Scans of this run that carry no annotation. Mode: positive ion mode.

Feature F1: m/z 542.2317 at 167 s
148.112 | 4.6
165.064 | 4.5
176.108 | 45.8
177.114 | 9.2
230.082 | 4.4
350.152 | 9.8
378.145 | 10.5
387.171 | 24.3
388.174 | 4.7
401.187 | 11.4
402.194 | 4.6
408.230 | 17.1
419.198 | 27.4
420.202 | 6.9
432.195 | 4.6
436.224 | 23.6
437.231 | 5.0
446.208 | 10.5
447.218 | 9.2
464.220 | 100.0
465.224 | 18.2

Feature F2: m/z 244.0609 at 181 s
79.023 | 31.4
97.006 | 27.1
98.002 | 10.0
116.009 | 14.8
123.008 | 16.3
124.933 | 13.8
131.051 | 12.4
134.978 | 28.7
141.013 | 16.3
141.993 | 11.6
149.063 | 18.9
150.979 | 12.2
151.899 | 21.7
155.038 | 9.7
163.010 | 29.2
163.038 | 19.3
163.984 | 13.0
166.997 | 54.2
169.020 | 9.9
175.050 | 13.0
181.017 | 53.1
184.003 | 9.8
184.986 | 12.7
185.013 | 14.8
187.034 | 16.4
198.015 | 11.8
199.029 | 100.0
200.069 | 9.9
201.018 | 10.4
201.054 | 15.3
205.015 | 39.6
217.037 | 55.8
217.085 | 10.6
226.040 | 13.8
235.031 | 23.7
241.018 | 12.0

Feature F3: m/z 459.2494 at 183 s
86.097 | 5.6
91.055 | 7.4
103.056 | 3.0
107.085 | 4.8
120.041 | 4.2
121.070 | 3.0
122.063 | 3.7
122.094 | 3.2
132.101 | 3.0
135.075 | 4.4
136.120 | 3.8
137.061 | 7.3
146.097 | 6.6
160.082 | 3.9
161.084 | 3.5
162.092 | 12.1
168.105 | 3.2
177.056 | 4.4
180.099 | 11.3
184.111 | 5.5
188.873 | 3.1
198.129 | 10.5
226.119 | 16.8
236.154 | 4.9
241.039 | 3.3
243.059 | 3.5
254.151 | 5.9
282.133 | 5.6
310.152 | 3.1
357.217 | 3.4
385.216 | 9.5
395.237 | 5.3
413.247 | 3.4
423.231 | 6.1
441.239 | 23.5
459.253 | 100.0

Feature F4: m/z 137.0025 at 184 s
76.999 | 11.9
77.986 | 9.7
78.993 | 5.0
86.002 | 18.1
86.993 | 73.5
87.926 | 5.4
87.997 | 10.8
95.009 | 100.0
95.999 | 62.6
96.998 | 6.6
102.952 | 4.4
104.014 | 32.1
107.003 | 8.6
108.007 | 4.6
116.005 | 4.5
125.012 | 12.3

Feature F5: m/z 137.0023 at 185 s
77.988 | 13.1
86.003 | 28.3
86.993 | 65.8
87.928 | 11.9
95.008 | 100.0
95.998 | 66.5
97.003 | 10.2
104.014 | 49.3
108.013 | 4.6
116.005 | 18.9
125.008 | 5.0

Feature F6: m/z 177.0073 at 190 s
76.998 | 4.3
86.003 | 29.3
86.994 | 14.0
87.998 | 5.9
91.054 | 4.8
95.009 | 100.0
96.005 | 24.1
97.005 | 10.9
104.014 | 44.8
105.012 | 19.5
108.995 | 6.6
116.006 | 20.9
117.004 | 13.9
117.999 | 9.9
125.011 | 11.6
126.008 | 5.5
147.006 | 9.2

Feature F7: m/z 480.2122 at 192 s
83.076 | 15.8
120.079 | 17.1
137.070 | 17.3
165.064 | 32.6
173.086 | 16.1
175.988 | 16.3
186.024 | 15.3
191.116 | 41.8
198.090 | 17.1
219.099 | 20.8
226.078 | 16.2
229.033 | 20.2
252.100 | 18.8
299.154 | 17.7
306.141 | 20.8
331.142 | 24.7
347.179 | 16.8
350.155 | 32.2
358.152 | 19.6
359.152 | 18.6
362.103 | 17.1
371.118 | 19.7
373.187 | 36.7
377.141 | 15.6
385.154 | 45.8
398.072 | 15.0
399.170 | 100.0
401.179 | 18.1
416.199 | 47.2
417.200 | 22.0
421.230 | 19.6
434.204 | 56.4
435.216 | 15.0
444.198 | 47.5
462.209 | 39.5
463.203 | 25.2

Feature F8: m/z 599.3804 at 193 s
80.025 | 5.8
84.080 | 71.7
85.065 | 6.3
86.096 | 62.9
112.051 | 6.3
115.033 | 6.6
119.088 | 8.1
146.973 | 5.1
155.070 | 5.3
165.060 | 9.1
191.148 | 7.1
196.134 | 56.6
196.927 | 5.9
197.140 | 15.0
198.149 | 100.0
208.142 | 5.6
226.142 | 76.1
227.142 | 7.1
229.040 | 5.3
244.129 | 6.6
261.081 | 6.3
319.987 | 6.3
342.069 | 5.1
344.234 | 5.6
373.211 | 18.5
402.140 | 6.4
414.186 | 6.1
479.160 | 11.6
486.232 | 7.9
486.299 | 87.6
487.301 | 37.0
499.191 | 5.6
502.109 | 6.0
505.097 | 5.7
530.991 | 5.9
599.380 | 77.4

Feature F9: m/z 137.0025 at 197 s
77.988 | 15.8
80.011 | 5.6
86.003 | 11.1
86.993 | 92.9
87.930 | 5.7
95.009 | 100.0
95.999 | 99.1
97.003 | 12.3
99.007 | 4.6
104.014 | 68.6
116.006 | 17.9
125.011 | 10.8

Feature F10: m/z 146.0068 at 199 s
70.949 | 5.7
71.930 | 11.1
72.936 | 10.2
76.995 | 7.6
84.948 | 6.4
86.002 | 18.7
86.990 | 13.8
88.969 | 15.3
89.907 | 7.4
90.946 | 29.4
93.942 | 7.9
94.932 | 5.9
94.989 | 7.3
95.010 | 100.0
95.049 | 7.2
96.001 | 42.2
97.998 | 5.8
99.006 | 7.0
100.939 | 14.4
104.013 | 47.2
107.967 | 8.1
107.998 | 8.7
115.984 | 6.7
116.005 | 13.3
116.909 | 13.8
116.975 | 9.1
118.970 | 6.4
122.911 | 5.5
124.941 | 7.6
125.989 | 8.6
126.968 | 7.5
134.920 | 51.9
136.937 | 19.2

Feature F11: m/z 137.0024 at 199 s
77.988 | 26.3
86.002 | 19.7
86.992 | 58.4
87.996 | 6.6
95.009 | 100.0
95.999 | 49.7
96.999 | 5.8
104.015 | 46.6
108.016 | 4.1
116.006 | 13.7
125.010 | 5.7

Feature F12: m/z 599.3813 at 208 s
72.080 | 25.9
84.080 | 50.3
86.095 | 53.9
98.097 | 5.9
114.091 | 5.7
168.139 | 12.6
175.106 | 17.3
185.130 | 10.7
185.167 | 5.9
196.134 | 66.8
197.136 | 12.1
198.148 | 87.2
199.153 | 12.9
219.100 | 6.7
226.145 | 40.7
227.150 | 13.3
288.193 | 7.6
295.203 | 30.9
299.194 | 6.9
313.220 | 10.3
373.215 | 12.9
387.255 | 5.7
408.286 | 17.5
426.289 | 9.2
469.298 | 6.2
479.184 | 6.1
479.331 | 13.2
483.321 | 6.3
486.299 | 75.1
487.302 | 19.8
497.331 | 9.1
554.400 | 14.1
555.398 | 7.8
582.390 | 60.8
583.392 | 18.7
599.383 | 100.0

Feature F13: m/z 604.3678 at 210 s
236.126 | 1.4
275.174 | 1.3
289.190 | 1.8
310.175 | 0.8
316.202 | 1.5
321.178 | 1.6
322.183 | 0.9
335.196 | 5.5
336.200 | 0.8
388.258 | 3.3
402.270 | 0.8
434.264 | 8.9
435.265 | 2.9
448.279 | 2.9
459.295 | 1.8
504.312 | 0.9
505.302 | 20.7
506.304 | 4.9
519.316 | 6.1
520.319 | 1.2
604.371 | 100.0

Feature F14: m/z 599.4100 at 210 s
72.081 | 32.6
84.079 | 5.7
86.095 | 15.7
118.087 | 8.3
129.102 | 7.2
143.118 | 5.4
168.138 | 16.4
182.117 | 6.9
189.122 | 8.5
196.134 | 13.9
198.148 | 5.6
200.127 | 6.6
213.160 | 8.2
226.143 | 5.8
253.195 | 4.6
267.207 | 12.1
270.182 | 4.5
281.186 | 8.6
295.204 | 21.1
299.196 | 10.5
310.672 | 6.2
313.211 | 12.8
370.241 | 10.9
384.285 | 6.0
387.264 | 9.2
394.274 | 28.3
408.292 | 4.6
412.282 | 27.9
465.313 | 10.7
469.299 | 12.0
483.318 | 36.9
484.324 | 8.5
486.298 | 8.3
554.389 | 16.5
582.388 | 100.0
583.389 | 21.9

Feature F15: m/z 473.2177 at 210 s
191.106 | 4.1
219.102 | 100.0
220.107 | 10.4
237.112 | 19.0

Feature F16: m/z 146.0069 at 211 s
70.958 | 6.3
71.938 | 7.3
72.937 | 22.0
73.980 | 5.1
77.987 | 13.4
78.013 | 6.0
86.003 | 53.2
86.992 | 32.4
87.904 | 8.7
88.967 | 15.0
89.097 | 7.4
89.940 | 4.7
89.969 | 11.1
90.950 | 25.2
95.010 | 100.0
95.037 | 6.1
96.000 | 28.1
97.100 | 5.5
99.997 | 6.7
100.945 | 5.6
103.965 | 6.5
104.015 | 75.3
105.014 | 4.6
106.927 | 7.3
106.979 | 10.0
108.957 | 13.3
116.006 | 12.0
116.908 | 24.5
117.911 | 5.8
118.902 | 14.1
125.012 | 5.5
126.970 | 4.6
127.978 | 9.4
128.950 | 5.7
134.918 | 22.5
135.921 | 11.1

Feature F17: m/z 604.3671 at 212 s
152.946 | 1.3
170.958 | 1.5
222.110 | 1.4
275.174 | 2.3
321.180 | 6.9
322.184 | 1.6
335.197 | 1.6
388.256 | 5.7
389.255 | 2.0
416.269 | 1.4
434.267 | 13.3
435.267 | 2.0
448.291 | 1.4
459.295 | 1.3
504.329 | 2.3
505.300 | 31.0
506.306 | 5.1
545.485 | 2.5
604.370 | 100.0

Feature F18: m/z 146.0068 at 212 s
70.957 | 40.7
71.927 | 46.6
72.933 | 22.8
77.988 | 74.7
86.001 | 59.7
86.994 | 39.4
87.112 | 16.4
88.971 | 46.3
89.968 | 13.8
90.947 | 43.7
95.009 | 100.0
95.999 | 60.5
97.006 | 33.3
97.968 | 38.8
100.944 | 17.7
104.018 | 63.5
105.005 | 18.3
106.924 | 13.6
108.951 | 13.0
108.985 | 16.1
114.986 | 10.7
115.976 | 13.2
115.990 | 23.4
116.007 | 23.0
116.908 | 10.3
117.909 | 30.5
118.905 | 15.7
118.946 | 43.0
125.002 | 14.1
126.896 | 13.8
128.157 | 33.6
132.919 | 9.3
134.914 | 21.2
136.915 | 46.3
137.917 | 15.1
141.960 | 10.2

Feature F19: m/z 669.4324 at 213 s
84.080 | 32.4
86.095 | 70.4
87.100 | 7.6
114.091 | 19.4
131.117 | 15.4
140.108 | 9.8
142.087 | 12.5
157.134 | 8.3
168.101 | 4.0
185.129 | 94.4
186.133 | 17.7
196.133 | 30.9
197.137 | 7.0
231.150 | 40.1
232.154 | 8.5
244.133 | 7.1
259.146 | 20.3
270.218 | 15.0
271.224 | 6.1
298.213 | 62.1
299.218 | 14.0
372.229 | 45.3
373.232 | 10.0
409.282 | 11.6
485.312 | 16.2
528.354 | 4.9
529.361 | 4.1
556.351 | 54.2
557.358 | 18.3
669.437 | 100.0

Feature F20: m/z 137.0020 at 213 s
76.996 | 16.8
77.989 | 4.1
86.005 | 16.0
86.993 | 47.6
87.018 | 4.9
95.010 | 100.0
95.999 | 89.7
97.002 | 12.0
100.988 | 5.6
104.014 | 48.8
109.992 | 5.4
116.006 | 26.2
118.994 | 4.7
125.012 | 5.6

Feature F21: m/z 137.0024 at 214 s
70.979 | 4.6
74.013 | 6.2
76.999 | 4.7
77.988 | 13.3
86.001 | 23.9
86.992 | 86.8
95.009 | 98.1
95.999 | 100.0
96.113 | 4.4
104.014 | 68.2
116.005 | 14.2
116.999 | 6.5
125.012 | 10.4

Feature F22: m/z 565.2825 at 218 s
105.070 | 5.1
119.086 | 9.9
121.103 | 9.6
131.086 | 4.8
133.101 | 6.4
145.103 | 10.7
147.118 | 5.9
151.040 | 23.2
159.117 | 11.6
161.133 | 10.0
163.112 | 5.5
169.050 | 20.3
171.115 | 7.7
173.096 | 5.6
173.133 | 11.8
175.149 | 16.7
183.066 | 15.3
183.118 | 8.7
185.132 | 13.3
186.138 | 5.5
187.149 | 9.7
189.093 | 5.1
215.180 | 25.2
225.163 | 27.2
226.172 | 4.9
243.175 | 66.7
244.180 | 9.8
349.215 | 8.3
353.211 | 4.9
367.228 | 12.9
377.215 | 12.6
395.225 | 26.1
409.239 | 15.6
427.250 | 100.0
428.254 | 17.3
487.271 | 18.1

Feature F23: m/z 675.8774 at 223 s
84.079 | 4.0
86.096 | 23.1
87.099 | 3.5
97.064 | 3.8
166.120 | 5.4
180.139 | 5.4
194.118 | 4.6
196.134 | 18.3
208.133 | 6.2
244.131 | 4.4
255.171 | 3.8
285.114 | 3.0
311.669 | 3.3
312.168 | 2.9
320.671 | 3.2
326.658 | 4.5
327.159 | 2.9
335.175 | 4.9
347.680 | 56.9
348.182 | 29.6
348.685 | 9.3
349.186 | 4.5
369.148 | 5.7
372.178 | 3.0
394.214 | 4.0
408.227 | 3.6
410.176 | 2.8
428.184 | 5.1
528.243 | 3.0
544.319 | 3.5
545.323 | 4.0
650.390 | 3.4
657.411 | 6.8
658.412 | 17.8
659.413 | 3.5
675.881 | 100.0

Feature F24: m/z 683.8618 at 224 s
70.063 | 6.3
84.081 | 16.1
86.095 | 41.5
158.030 | 9.5
185.130 | 10.4
191.066 | 6.9
193.063 | 7.9
196.130 | 31.0
198.148 | 6.6
208.130 | 7.1
212.130 | 6.5
219.100 | 21.2
227.107 | 13.9
228.104 | 9.3
244.135 | 11.7
249.188 | 8.4
255.173 | 8.2
278.157 | 6.4
327.657 | 6.2
355.170 | 7.1
355.665 | 65.0
356.169 | 44.6
357.167 | 7.2
367.111 | 12.0
368.255 | 9.8
411.134 | 6.7
426.149 | 7.3
427.152 | 6.2
468.285 | 7.2
486.305 | 14.1
526.195 | 11.9
540.220 | 11.7
543.329 | 15.8
656.404 | 12.3
657.406 | 14.8
683.867 | 100.0

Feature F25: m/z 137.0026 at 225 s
74.012 | 9.6
77.991 | 19.1
78.034 | 6.8
80.870 | 5.8
86.002 | 35.2
86.069 | 4.1
86.115 | 6.6
86.993 | 81.7
87.928 | 7.1
89.999 | 5.3
93.087 | 6.5
94.872 | 7.7
95.009 | 100.0
95.078 | 11.5
95.998 | 83.9
97.004 | 14.2
99.005 | 5.9
104.014 | 65.1
116.007 | 29.4
116.997 | 13.3
118.993 | 6.2

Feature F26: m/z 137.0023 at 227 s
76.989 | 7.0
77.989 | 43.5
78.992 | 5.6
86.002 | 45.9
86.095 | 6.5
86.992 | 94.9
87.930 | 6.9
91.988 | 5.5
95.009 | 100.0
95.999 | 58.5
97.007 | 7.9
99.003 | 6.8
104.014 | 34.2
105.018 | 4.6
116.006 | 11.4
125.012 | 17.9

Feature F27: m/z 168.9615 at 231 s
70.954 | 14.2
79.007 | 20.2
87.906 | 12.5
88.019 | 12.9
90.903 | 37.1
91.004 | 13.1
91.987 | 18.2
92.901 | 10.1
94.020 | 15.7
97.028 | 17.6
101.000 | 100.0
101.993 | 73.4
102.957 | 8.9
102.996 | 26.0
103.995 | 7.2
104.025 | 19.0
104.964 | 7.7
108.013 | 28.4
108.914 | 32.1
109.007 | 30.6
110.010 | 52.8
111.001 | 22.1
118.017 | 16.9
118.997 | 9.3
119.999 | 10.5
122.990 | 6.8
126.924 | 12.0
126.968 | 12.5
134.954 | 8.2
139.991 | 18.0
140.986 | 12.2
143.012 | 9.2
145.990 | 10.8
153.893 | 27.0
153.996 | 12.0
154.890 | 9.2

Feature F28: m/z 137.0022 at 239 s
76.992 | 16.1
77.989 | 51.2
78.989 | 11.4
86.004 | 19.1
86.994 | 81.2
87.929 | 15.2
87.995 | 6.0
95.009 | 100.0
95.999 | 95.9
103.962 | 4.4
104.014 | 48.1
105.012 | 9.2
116.005 | 9.4

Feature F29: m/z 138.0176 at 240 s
78.993 | 34.9
80.012 | 44.4
80.029 | 22.4
85.956 | 20.3
86.985 | 31.8
90.946 | 26.9
91.986 | 24.6
95.008 | 98.3
96.008 | 100.0
97.002 | 31.7
104.009 | 43.2
117.996 | 70.9

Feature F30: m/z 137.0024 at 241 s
74.012 | 7.9
77.000 | 9.5
77.987 | 58.3
78.992 | 6.0
79.023 | 5.2
80.013 | 6.2
86.002 | 27.5
86.993 | 100.0
87.999 | 7.4
94.982 | 5.0
95.008 | 75.4
95.037 | 6.2
95.090 | 6.2
95.976 | 11.6
95.998 | 74.5
96.020 | 5.7
102.953 | 4.5
104.016 | 94.5
110.010 | 7.9
111.005 | 5.4
120.960 | 7.0
125.011 | 9.8

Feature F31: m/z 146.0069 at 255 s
70.940 | 12.6
72.938 | 9.9
77.985 | 14.1
86.003 | 20.7
86.993 | 40.1
87.997 | 8.4
95.010 | 100.0
95.094 | 10.6
95.997 | 13.0
100.943 | 6.9
101.922 | 8.1
104.013 | 26.9
116.004 | 12.1
118.003 | 14.4
120.962 | 15.8
121.967 | 21.4
125.009 | 15.4
131.947 | 11.2
132.928 | 7.2

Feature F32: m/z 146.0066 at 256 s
77.987 | 24.9
86.006 | 25.6
86.992 | 36.0
90.948 | 17.5
92.908 | 16.2
94.982 | 12.3
95.009 | 90.2
96.001 | 80.3
104.014 | 100.0
109.987 | 20.0
116.908 | 15.9
116.993 | 21.3
117.922 | 13.3
121.965 | 6.0
123.964 | 8.8
134.921 | 10.0

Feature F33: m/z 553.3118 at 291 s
225.042 | 4.1
251.046 | 71.9
252.048 | 8.4
307.107 | 51.0
308.113 | 6.0
355.070 | 4.9
363.173 | 100.0
364.175 | 9.6
419.234 | 50.7
420.239 | 9.7
475.302 | 24.2
476.304 | 6.4

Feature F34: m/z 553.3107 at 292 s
147.114 | 4.6
223.061 | 4.4
225.046 | 4.7
251.047 | 100.0
252.048 | 10.9
269.060 | 4.7
299.066 | 4.1
307.050 | 4.2
307.112 | 83.3
308.112 | 12.7
355.067 | 7.3
363.174 | 98.1
364.174 | 15.5
419.234 | 85.2
420.240 | 22.9
475.302 | 47.6
476.307 | 10.3

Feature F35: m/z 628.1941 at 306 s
73.045 | 11.2
91.057 | 36.5
167.055 | 22.6
168.057 | 4.8
223.064 | 53.4
224.061 | 8.3
225.042 | 100.0
226.041 | 16.3
227.040 | 10.8
267.000 | 10.4
267.997 | 4.8
268.982 | 5.5
281.052 | 12.7
283.035 | 9.0
285.011 | 59.6
286.012 | 10.1
297.085 | 14.3
299.062 | 98.1
300.062 | 16.7
301.062 | 12.5
303.019 | 8.5
355.071 | 83.0
356.072 | 23.7
357.068 | 7.5
359.031 | 27.3
360.027 | 8.9
371.101 | 46.2
372.103 | 13.4
373.086 | 6.6
429.091 | 20.3
430.092 | 4.1
445.120 | 10.1

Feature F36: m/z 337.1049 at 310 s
86.059 | 8.1
95.048 | 10.7
116.985 | 7.2
118.982 | 5.5
133.067 | 5.1
136.088 | 13.7
154.965 | 9.9
155.953 | 6.2
172.074 | 5.5
202.864 | 4.3
214.873 | 6.4
223.012 | 6.4
241.909 | 9.2
249.119 | 8.2
258.934 | 6.4
266.073 | 6.7
281.905 | 6.8
290.847 | 3.0
294.970 | 3.8
337.104 | 100.0

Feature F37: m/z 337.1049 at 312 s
83.085 | 10.1
154.970 | 12.3
155.904 | 27.9
180.012 | 7.3
182.944 | 9.6
189.009 | 11.0
214.209 | 12.4
228.025 | 8.4
243.090 | 18.2
254.866 | 12.6
258.961 | 8.3
259.939 | 5.4
262.860 | 8.9
264.171 | 10.1
273.076 | 9.2
291.149 | 8.9
296.337 | 7.6
308.900 | 11.5
309.914 | 15.8
337.108 | 100.0

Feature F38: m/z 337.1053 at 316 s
90.976 | 7.0
104.913 | 5.4
111.068 | 4.7
121.104 | 7.3
128.936 | 4.5
136.952 | 5.4
152.149 | 9.1
154.963 | 7.7
169.031 | 9.4
170.959 | 5.7
188.889 | 6.3
195.062 | 5.2
212.958 | 13.0
218.868 | 4.9
223.058 | 10.1
233.880 | 5.7
240.904 | 6.7
254.862 | 8.9
258.953 | 6.3
270.058 | 5.3
270.888 | 8.1
272.882 | 6.5
282.271 | 5.2
306.912 | 6.1
337.106 | 100.0

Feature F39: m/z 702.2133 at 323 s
73.046 | 30.0
91.057 | 38.5
149.044 | 11.4
167.055 | 31.9
207.033 | 4.9
223.063 | 49.7
224.065 | 9.2
225.044 | 83.8
226.044 | 15.9
227.038 | 6.9
267.001 | 9.1
268.978 | 4.8
281.051 | 11.2
283.031 | 8.3
285.009 | 51.7
286.010 | 11.1
297.082 | 14.8
298.086 | 4.9
299.062 | 100.0
300.062 | 21.3
301.063 | 6.3
303.021 | 9.3
341.021 | 5.9
344.977 | 5.0
355.070 | 96.8
356.070 | 22.3
357.066 | 9.3
359.028 | 47.9
360.029 | 7.6
361.030 | 6.7
371.102 | 58.7
372.100 | 10.8
373.091 | 7.7
429.089 | 31.8
430.084 | 8.7
445.123 | 22.3

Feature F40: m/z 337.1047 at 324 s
79.054 | 9.6
116.988 | 10.4
121.103 | 10.0
138.938 | 12.5
142.944 | 6.2
154.965 | 9.6
170.939 | 10.1
193.121 | 6.0
207.204 | 8.7
214.872 | 8.7
219.868 | 11.4
232.992 | 16.4
236.872 | 5.6
277.887 | 5.4
301.062 | 10.5
337.102 | 100.0

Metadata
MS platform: Maxis II HD Bruker q-TOF
Run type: standard
Study: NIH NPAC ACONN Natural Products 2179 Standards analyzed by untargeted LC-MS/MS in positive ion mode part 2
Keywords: Standards, Natural Products, NIH, Spectral libraries, Pure compounds
